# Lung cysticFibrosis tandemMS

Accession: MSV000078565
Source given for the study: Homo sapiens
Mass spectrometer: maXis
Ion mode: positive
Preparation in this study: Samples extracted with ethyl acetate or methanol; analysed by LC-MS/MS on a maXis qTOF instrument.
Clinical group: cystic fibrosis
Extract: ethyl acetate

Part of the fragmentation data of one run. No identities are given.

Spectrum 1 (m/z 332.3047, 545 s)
165.985 -> I=91
192.140 -> I=72
277.838 -> I=100
317.282 -> I=61
330.095 -> I=78
330.171 -> I=74

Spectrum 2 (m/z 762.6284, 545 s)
124.998 -> I=7
174.055 -> I=4
178.833 -> I=3
181.125 -> I=4
182.894 -> I=3
184.073 -> I=100
184.109 -> I=3
185.077 -> I=19
238.101 -> I=3
252.900 -> I=3
337.280 -> I=4
339.285 -> I=4
340.291 -> I=5
341.298 -> I=3
357.167 -> I=3
455.279 -> I=4
455.314 -> I=4
457.305 -> I=4
575.491 -> I=3
758.578 -> I=4
759.460 -> I=3
759.576 -> I=8
760.587 -> I=20

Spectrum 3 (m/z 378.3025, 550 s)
112.027 -> I=36
116.008 -> I=48
131.000 -> I=100
156.981 -> I=36
170.999 -> I=32
208.964 -> I=47
221.226 -> I=51
235.203 -> I=39
241.042 -> I=38
246.756 -> I=37
255.224 -> I=35
259.037 -> I=47
262.848 -> I=38
286.274 -> I=48
286.702 -> I=36
299.721 -> I=33
305.247 -> I=34
308.967 -> I=36
323.217 -> I=44
324.226 -> I=34
336.167 -> I=30
339.190 -> I=38
340.187 -> I=41
341.238 -> I=80
341.306 -> I=81
350.156 -> I=34
352.953 -> I=31
357.189 -> I=34
359.332 -> I=42
371.321 -> I=62
378.297 -> I=52

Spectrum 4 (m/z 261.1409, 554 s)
124.119 -> I=43
131.003 -> I=42
147.821 -> I=44
161.131 -> I=43
162.982 -> I=41
168.001 -> I=45
180.171 -> I=42
187.055 -> I=33
189.118 -> I=53
194.863 -> I=34
204.789 -> I=42
208.138 -> I=75
224.183 -> I=42
226.097 -> I=43
258.221 -> I=32
259.077 -> I=100
259.113 -> I=38

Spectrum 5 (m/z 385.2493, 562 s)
111.117 -> I=83
115.067 -> I=81
120.048 -> I=81
121.048 -> I=94
136.139 -> I=67
169.101 -> I=71
184.077 -> I=97
188.164 -> I=60
247.813 -> I=78
250.898 -> I=62
260.197 -> I=68
271.157 -> I=76
283.172 -> I=81
295.708 -> I=65
304.205 -> I=100
304.347 -> I=70
330.189 -> I=71
331.206 -> I=60
348.181 -> I=78
362.802 -> I=95
364.228 -> I=81
373.282 -> I=76
382.301 -> I=54
383.205 -> I=60
383.296 -> I=70

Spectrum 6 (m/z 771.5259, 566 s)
97.106 -> I=7
123.919 -> I=9
176.991 -> I=6
177.107 -> I=7
184.072 -> I=27
195.001 -> I=20
197.012 -> I=6
226.948 -> I=13
233.929 -> I=9
244.153 -> I=7
273.149 -> I=8
297.099 -> I=6
320.255 -> I=7
321.317 -> I=6
339.288 -> I=100
340.294 -> I=17
381.285 -> I=7
403.262 -> I=11
408.327 -> I=7
408.356 -> I=8
419.270 -> I=7
433.235 -> I=7
434.254 -> I=8
441.820 -> I=6
442.238 -> I=6
516.167 -> I=6
566.827 -> I=6
601.515 -> I=12
603.526 -> I=8
691.399 -> I=6
692.262 -> I=7
734.577 -> I=8
756.271 -> I=10
768.586 -> I=16
769.493 -> I=7
769.590 -> I=11

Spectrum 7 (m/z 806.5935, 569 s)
121.098 -> I=15
124.998 -> I=17
146.982 -> I=100
184.072 -> I=91
226.956 -> I=16
247.243 -> I=15
248.242 -> I=15
268.268 -> I=13
289.257 -> I=13
301.200 -> I=13
323.105 -> I=12
379.263 -> I=13
387.236 -> I=13
391.015 -> I=12
413.291 -> I=15
434.138 -> I=16
442.300 -> I=14
445.377 -> I=12
469.320 -> I=13
470.294 -> I=13
597.478 -> I=14
601.521 -> I=23
605.542 -> I=40
606.551 -> I=29
624.567 -> I=16
625.518 -> I=13
625.622 -> I=16
627.524 -> I=32
628.531 -> I=12
629.535 -> I=12
635.108 -> I=14
688.848 -> I=15
755.772 -> I=12
758.427 -> I=13
758.564 -> I=13
803.473 -> I=12

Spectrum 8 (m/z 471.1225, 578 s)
116.056 -> I=24
126.846 -> I=23
128.156 -> I=24
129.987 -> I=23
172.118 -> I=72
173.119 -> I=23
200.956 -> I=23
210.070 -> I=22
226.950 -> I=25
241.039 -> I=26
245.177 -> I=25
250.955 -> I=19
254.221 -> I=24
265.957 -> I=32
274.232 -> I=21
275.043 -> I=20
286.032 -> I=20
290.908 -> I=19
299.105 -> I=24
342.127 -> I=18
343.118 -> I=29
379.159 -> I=21
392.756 -> I=16
403.766 -> I=20
407.199 -> I=19
435.744 -> I=26
446.222 -> I=19
467.344 -> I=25
468.239 -> I=19
468.368 -> I=18
469.289 -> I=100
469.360 -> I=19
469.408 -> I=20

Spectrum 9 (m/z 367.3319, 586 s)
121.090 -> I=29
129.987 -> I=27
137.132 -> I=23
143.101 -> I=24
145.974 -> I=26
179.181 -> I=30
184.890 -> I=61
195.944 -> I=36
201.034 -> I=23
223.775 -> I=25
244.240 -> I=22
252.881 -> I=30
278.943 -> I=28
298.115 -> I=29
299.083 -> I=38
308.858 -> I=27
325.183 -> I=20
326.190 -> I=50
327.195 -> I=33
329.192 -> I=21
331.274 -> I=23
338.128 -> I=25
354.843 -> I=22
357.806 -> I=27
364.308 -> I=27
365.052 -> I=23
365.108 -> I=65
365.136 -> I=34
365.188 -> I=53
365.304 -> I=100

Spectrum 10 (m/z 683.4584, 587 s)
132.169 -> I=75
135.002 -> I=75
158.966 -> I=92
188.107 -> I=68
200.122 -> I=73
216.924 -> I=73
243.085 -> I=60
246.912 -> I=67
258.170 -> I=97
265.175 -> I=65
283.256 -> I=59
285.164 -> I=89
287.046 -> I=56
290.213 -> I=73
296.965 -> I=68
337.196 -> I=56
341.881 -> I=76
351.232 -> I=67
355.315 -> I=87
391.189 -> I=86
397.201 -> I=68
425.362 -> I=76
447.909 -> I=65
482.772 -> I=73
503.616 -> I=83
557.216 -> I=68
568.207 -> I=68
590.825 -> I=56
605.417 -> I=59
638.181 -> I=79
649.585 -> I=65
654.202 -> I=94
679.472 -> I=57
679.549 -> I=57
680.380 -> I=100
681.438 -> I=59

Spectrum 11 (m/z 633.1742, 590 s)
146.949 -> I=47
155.070 -> I=52
169.054 -> I=40
207.116 -> I=48
208.045 -> I=40
220.130 -> I=41
223.068 -> I=48
262.254 -> I=100
280.263 -> I=47
281.046 -> I=61
284.057 -> I=44
287.010 -> I=51
306.137 -> I=43
329.242 -> I=97
334.258 -> I=40
353.286 -> I=41
358.077 -> I=50
371.107 -> I=71
372.102 -> I=50
373.100 -> I=49
374.097 -> I=66
406.276 -> I=44
424.255 -> I=46
448.128 -> I=52
452.264 -> I=42
509.288 -> I=46
601.937 -> I=44
616.599 -> I=48
617.432 -> I=43
617.613 -> I=58
618.651 -> I=44
629.517 -> I=46
630.375 -> I=39
630.529 -> I=43
631.379 -> I=49
631.544 -> I=41

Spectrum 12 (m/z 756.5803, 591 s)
107.887 -> I=4
108.077 -> I=4
124.997 -> I=8
130.055 -> I=4
146.982 -> I=10
163.152 -> I=4
183.923 -> I=4
184.073 -> I=100
185.077 -> I=17
195.099 -> I=4
201.082 -> I=4
237.215 -> I=5
243.156 -> I=5
284.265 -> I=4
324.036 -> I=4
330.236 -> I=4
337.276 -> I=5
339.287 -> I=22
340.281 -> I=7
341.302 -> I=5
397.978 -> I=4
398.129 -> I=4
427.276 -> I=4
479.399 -> I=4
480.323 -> I=4
484.903 -> I=4
551.499 -> I=11
552.520 -> I=8
570.534 -> I=4
573.481 -> I=6
690.500 -> I=4
691.520 -> I=4
715.480 -> I=4
752.959 -> I=4
754.532 -> I=12
754.609 -> I=4

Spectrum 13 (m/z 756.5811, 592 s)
124.876 -> I=10
146.982 -> I=13
151.149 -> I=7
152.126 -> I=8
184.072 -> I=100
185.074 -> I=7
197.888 -> I=10
216.933 -> I=9
219.210 -> I=7
243.200 -> I=8
265.137 -> I=9
270.977 -> I=9
310.922 -> I=9
329.243 -> I=11
337.269 -> I=8
339.290 -> I=22
340.293 -> I=11
386.227 -> I=8
389.856 -> I=9
393.331 -> I=8
403.282 -> I=9
439.215 -> I=7
452.248 -> I=7
469.351 -> I=8
471.279 -> I=9
551.509 -> I=9
573.489 -> I=8
584.325 -> I=10
601.312 -> I=9
672.417 -> I=7
695.413 -> I=8
695.491 -> I=7
739.525 -> I=7
746.070 -> I=9
753.489 -> I=7
754.529 -> I=15

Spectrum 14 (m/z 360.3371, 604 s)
124.116 -> I=40
134.113 -> I=69
135.970 -> I=78
149.030 -> I=67
158.965 -> I=100
218.074 -> I=72
219.169 -> I=52
222.919 -> I=43
222.940 -> I=48
223.014 -> I=40
226.954 -> I=58
232.068 -> I=42
249.249 -> I=42
250.079 -> I=54
267.272 -> I=63
268.272 -> I=47
300.721 -> I=57
305.142 -> I=56
305.167 -> I=51
341.256 -> I=62
341.300 -> I=41
342.296 -> I=40

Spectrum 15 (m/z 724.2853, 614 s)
184.072 -> I=33
199.031 -> I=6
207.930 -> I=6
209.033 -> I=7
215.141 -> I=7
226.944 -> I=9
241.192 -> I=12
247.196 -> I=7
251.093 -> I=7
313.267 -> I=10
319.021 -> I=6
338.340 -> I=7
386.235 -> I=11
387.052 -> I=6
389.216 -> I=6
421.886 -> I=7
430.928 -> I=7
433.765 -> I=7
435.121 -> I=11
498.912 -> I=7
532.356 -> I=7
551.183 -> I=8
627.170 -> I=9
630.195 -> I=7
667.199 -> I=25
669.191 -> I=7
683.230 -> I=100
684.231 -> I=40
685.125 -> I=7
685.227 -> I=53
686.232 -> I=14
687.230 -> I=10
720.557 -> I=9
721.469 -> I=9
721.605 -> I=8
722.504 -> I=16

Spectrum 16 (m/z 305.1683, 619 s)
128.957 -> I=98
148.975 -> I=100
158.975 -> I=92
187.985 -> I=66
235.991 -> I=74
275.030 -> I=72
279.060 -> I=66
303.105 -> I=75
303.137 -> I=87

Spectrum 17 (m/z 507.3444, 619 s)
151.034 -> I=41
156.008 -> I=61
156.028 -> I=37
158.966 -> I=53
167.084 -> I=37
174.087 -> I=57
199.040 -> I=44
217.182 -> I=52
233.118 -> I=60
239.143 -> I=43
290.301 -> I=45
310.252 -> I=41
352.916 -> I=39
381.189 -> I=40
393.183 -> I=37
421.151 -> I=58
423.215 -> I=47
428.421 -> I=45
437.237 -> I=100
438.257 -> I=40
439.240 -> I=38
442.888 -> I=42
459.228 -> I=67
478.241 -> I=58
487.922 -> I=52
504.282 -> I=36
504.534 -> I=49
504.826 -> I=72
505.218 -> I=51
505.270 -> I=55
505.326 -> I=55

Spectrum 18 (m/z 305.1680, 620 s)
101.113 -> I=23
131.991 -> I=40
133.085 -> I=30
141.031 -> I=33
151.149 -> I=33
154.152 -> I=26
158.981 -> I=30
166.124 -> I=33
199.177 -> I=38
207.128 -> I=28
210.145 -> I=24
216.960 -> I=33
220.892 -> I=35
228.262 -> I=32
238.909 -> I=29
244.079 -> I=35
261.100 -> I=24
273.893 -> I=21
275.033 -> I=24
277.046 -> I=21
277.175 -> I=23
283.879 -> I=27
301.127 -> I=100
301.159 -> I=27
302.127 -> I=27
303.065 -> I=22
303.104 -> I=74
303.143 -> I=26

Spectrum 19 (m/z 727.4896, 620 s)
146.978 -> I=61
181.024 -> I=52
184.074 -> I=100
191.005 -> I=49
195.005 -> I=47
226.181 -> I=62
226.950 -> I=48
231.081 -> I=57
287.187 -> I=64
288.240 -> I=52
298.277 -> I=46
311.188 -> I=54
311.308 -> I=49
326.092 -> I=50
335.201 -> I=50
337.266 -> I=59
339.285 -> I=59
362.954 -> I=57
384.197 -> I=59
395.296 -> I=67
414.332 -> I=69
420.890 -> I=53
422.884 -> I=56
430.912 -> I=49
463.944 -> I=48
475.951 -> I=49
526.000 -> I=64
616.328 -> I=59
654.609 -> I=46
685.251 -> I=76
702.882 -> I=61
723.400 -> I=47
723.576 -> I=48
725.199 -> I=58
725.437 -> I=80
725.546 -> I=57

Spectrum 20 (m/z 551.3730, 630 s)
125.094 -> I=73
153.124 -> I=74
173.075 -> I=55
185.896 -> I=68
186.208 -> I=51
187.816 -> I=67
193.104 -> I=56
200.947 -> I=67
215.094 -> I=70
266.967 -> I=78
275.935 -> I=51
278.207 -> I=56
311.712 -> I=56
327.236 -> I=68
391.303 -> I=62
393.238 -> I=60
417.855 -> I=63
449.161 -> I=62
472.888 -> I=60
481.268 -> I=100
482.266 -> I=86
482.336 -> I=63
483.040 -> I=58
485.352 -> I=56
510.978 -> I=56
511.563 -> I=58
515.309 -> I=67
517.298 -> I=79
527.237 -> I=62
532.306 -> I=60
548.348 -> I=58
548.469 -> I=64
549.288 -> I=62
549.352 -> I=56
549.397 -> I=53
549.868 -> I=74

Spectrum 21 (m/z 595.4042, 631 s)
107.093 -> I=43
122.092 -> I=43
174.139 -> I=38
231.087 -> I=52
256.918 -> I=35
258.963 -> I=42
262.258 -> I=42
271.085 -> I=38
315.103 -> I=34
329.240 -> I=43
339.278 -> I=48
363.986 -> I=52
381.294 -> I=38
412.439 -> I=41
416.863 -> I=36
420.882 -> I=45
442.231 -> I=34
444.988 -> I=55
458.949 -> I=36
459.840 -> I=47
462.023 -> I=38
505.055 -> I=34
509.267 -> I=42
511.284 -> I=34
524.996 -> I=42
525.283 -> I=100
531.255 -> I=38
547.266 -> I=45
549.317 -> I=43
559.308 -> I=37
560.518 -> I=48
571.095 -> I=46
575.329 -> I=44
581.496 -> I=35
591.203 -> I=42
593.271 -> I=38

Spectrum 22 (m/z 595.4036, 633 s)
125.094 -> I=68
176.026 -> I=72
186.086 -> I=61
243.125 -> I=100
251.179 -> I=61
264.276 -> I=57
271.160 -> I=76
275.251 -> I=69
306.998 -> I=59
313.160 -> I=51
319.903 -> I=68
320.857 -> I=72
325.661 -> I=76
341.186 -> I=57
349.185 -> I=51
387.292 -> I=55
388.832 -> I=51
391.906 -> I=64
400.212 -> I=60
456.842 -> I=49
469.920 -> I=57
470.982 -> I=51
509.280 -> I=60
518.349 -> I=55
521.152 -> I=61
524.832 -> I=76
525.279 -> I=55
526.287 -> I=61
527.296 -> I=51
558.461 -> I=52
575.596 -> I=57
593.324 -> I=51
593.368 -> I=75

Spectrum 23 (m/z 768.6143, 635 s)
125.098 -> I=21
140.069 -> I=21
146.978 -> I=19
184.071 -> I=100
185.074 -> I=21
216.918 -> I=20
226.952 -> I=43
252.884 -> I=18
257.247 -> I=18
271.137 -> I=17
287.137 -> I=17
291.244 -> I=18
294.939 -> I=17
313.271 -> I=34
325.252 -> I=32
343.973 -> I=17
361.272 -> I=18
362.933 -> I=24
363.940 -> I=18
388.686 -> I=18
419.295 -> I=17
424.267 -> I=18
430.925 -> I=20
459.281 -> I=19
495.129 -> I=17
498.899 -> I=37
526.821 -> I=19
535.063 -> I=18
570.238 -> I=25
697.554 -> I=19
703.858 -> I=20
709.501 -> I=18
763.609 -> I=18
765.549 -> I=34
765.603 -> I=28
766.537 -> I=68

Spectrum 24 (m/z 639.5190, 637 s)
117.093 -> I=76
156.080 -> I=50
158.964 -> I=64
159.117 -> I=51
165.102 -> I=64
199.026 -> I=59
217.103 -> I=58
226.952 -> I=61
232.984 -> I=53
300.024 -> I=50
314.281 -> I=51
328.229 -> I=53
339.296 -> I=56
359.215 -> I=56
374.983 -> I=50
375.195 -> I=51
387.284 -> I=49
413.207 -> I=58
430.899 -> I=53
436.775 -> I=56
498.894 -> I=58
501.988 -> I=49
527.218 -> I=53
569.312 -> I=73
570.305 -> I=80
573.164 -> I=49
589.999 -> I=57
591.324 -> I=49
603.925 -> I=69
604.942 -> I=55
619.429 -> I=51
623.426 -> I=62
632.720 -> I=58
636.453 -> I=51
637.409 -> I=100
637.540 -> I=69

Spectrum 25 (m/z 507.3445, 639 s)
107.963 -> I=21
121.066 -> I=19
165.095 -> I=28
194.161 -> I=29
219.045 -> I=39
227.142 -> I=25
230.987 -> I=24
245.087 -> I=21
247.200 -> I=22
250.054 -> I=31
284.121 -> I=30
289.190 -> I=25
311.199 -> I=25
312.214 -> I=26
344.974 -> I=19
362.927 -> I=26
368.994 -> I=21
381.185 -> I=25
382.343 -> I=36
419.707 -> I=22
429.377 -> I=26
436.955 -> I=31
437.247 -> I=31
441.302 -> I=100
442.305 -> I=23
461.266 -> I=25
461.360 -> I=20
464.253 -> I=25
491.823 -> I=23
496.831 -> I=25
503.335 -> I=21
504.266 -> I=34
504.341 -> I=30
504.541 -> I=22
504.804 -> I=25
505.318 -> I=21

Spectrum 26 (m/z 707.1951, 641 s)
147.084 -> I=38
149.040 -> I=37
158.963 -> I=75
184.066 -> I=43
197.980 -> I=44
223.062 -> I=65
225.067 -> I=48
226.954 -> I=84
265.957 -> I=43
270.005 -> I=51
285.202 -> I=39
300.076 -> I=37
300.963 -> I=100
301.052 -> I=52
307.103 -> I=53
311.290 -> I=39
313.290 -> I=38
317.899 -> I=42
342.014 -> I=37
355.067 -> I=39
356.046 -> I=39
371.100 -> I=66
496.804 -> I=39
573.979 -> I=42
574.980 -> I=46
625.320 -> I=52
639.408 -> I=45
639.498 -> I=77
640.501 -> I=65
645.151 -> I=43
665.029 -> I=41
666.015 -> I=51
671.917 -> I=41
672.918 -> I=52
703.621 -> I=43
705.226 -> I=49

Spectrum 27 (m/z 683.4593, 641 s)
112.118 -> I=60
153.090 -> I=57
156.986 -> I=81
193.161 -> I=46
214.118 -> I=48
223.062 -> I=51
226.956 -> I=54
227.130 -> I=53
249.043 -> I=69
265.970 -> I=62
268.125 -> I=46
271.157 -> I=49
277.192 -> I=46
292.238 -> I=58
302.899 -> I=65
311.294 -> I=45
319.131 -> I=54
340.154 -> I=78
355.066 -> I=62
363.178 -> I=47
371.110 -> I=61
380.214 -> I=49
410.945 -> I=61
414.774 -> I=58
476.954 -> I=53
532.861 -> I=51
575.386 -> I=45
611.498 -> I=51
613.142 -> I=54
613.339 -> I=100
676.499 -> I=67
679.493 -> I=52
680.414 -> I=48
680.500 -> I=83
681.369 -> I=100
681.647 -> I=60

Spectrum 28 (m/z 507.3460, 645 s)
195.054 -> I=24
221.167 -> I=28
230.120 -> I=29
233.996 -> I=37
236.101 -> I=29
247.209 -> I=36
248.205 -> I=41
276.146 -> I=24
289.697 -> I=47
304.976 -> I=31
305.979 -> I=29
306.876 -> I=31
320.173 -> I=32
325.165 -> I=26
365.121 -> I=39
378.904 -> I=26
381.192 -> I=33
381.295 -> I=38
411.211 -> I=29
415.235 -> I=31
417.236 -> I=37
421.220 -> I=32
435.175 -> I=33
437.239 -> I=40
438.214 -> I=26
441.176 -> I=27
441.298 -> I=100
441.661 -> I=32
442.291 -> I=31
473.419 -> I=33
473.558 -> I=29
504.138 -> I=28
504.822 -> I=37
505.288 -> I=48

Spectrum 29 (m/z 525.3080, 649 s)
109.984 -> I=46
174.938 -> I=39
184.082 -> I=40
184.886 -> I=46
249.064 -> I=38
252.870 -> I=59
255.927 -> I=44
261.131 -> I=35
266.281 -> I=43
289.183 -> I=38
306.890 -> I=45
310.350 -> I=31
325.201 -> I=43
381.324 -> I=41
388.855 -> I=66
410.324 -> I=51
447.332 -> I=46
453.348 -> I=54
455.243 -> I=38
458.330 -> I=53
463.254 -> I=35
478.075 -> I=31
494.770 -> I=47
511.441 -> I=53
522.323 -> I=43
522.602 -> I=35
523.256 -> I=32
523.306 -> I=30
523.406 -> I=36
523.469 -> I=33
523.614 -> I=100

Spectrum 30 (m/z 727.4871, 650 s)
184.074 -> I=79
184.893 -> I=66
226.952 -> I=86
272.180 -> I=51
272.896 -> I=65
295.192 -> I=56
301.208 -> I=64
307.224 -> I=88
311.174 -> I=49
337.273 -> I=51
350.182 -> I=60
362.927 -> I=53
367.322 -> I=53
381.289 -> I=71
416.984 -> I=70
435.366 -> I=66
447.004 -> I=63
458.429 -> I=61
459.895 -> I=49
469.920 -> I=50
589.492 -> I=58
597.562 -> I=55
612.378 -> I=73
644.721 -> I=50
656.591 -> I=55
657.362 -> I=100
658.371 -> I=68
661.376 -> I=66
682.649 -> I=58
694.909 -> I=50
711.569 -> I=60
723.458 -> I=86
723.539 -> I=61
724.451 -> I=75
725.437 -> I=90
725.586 -> I=64
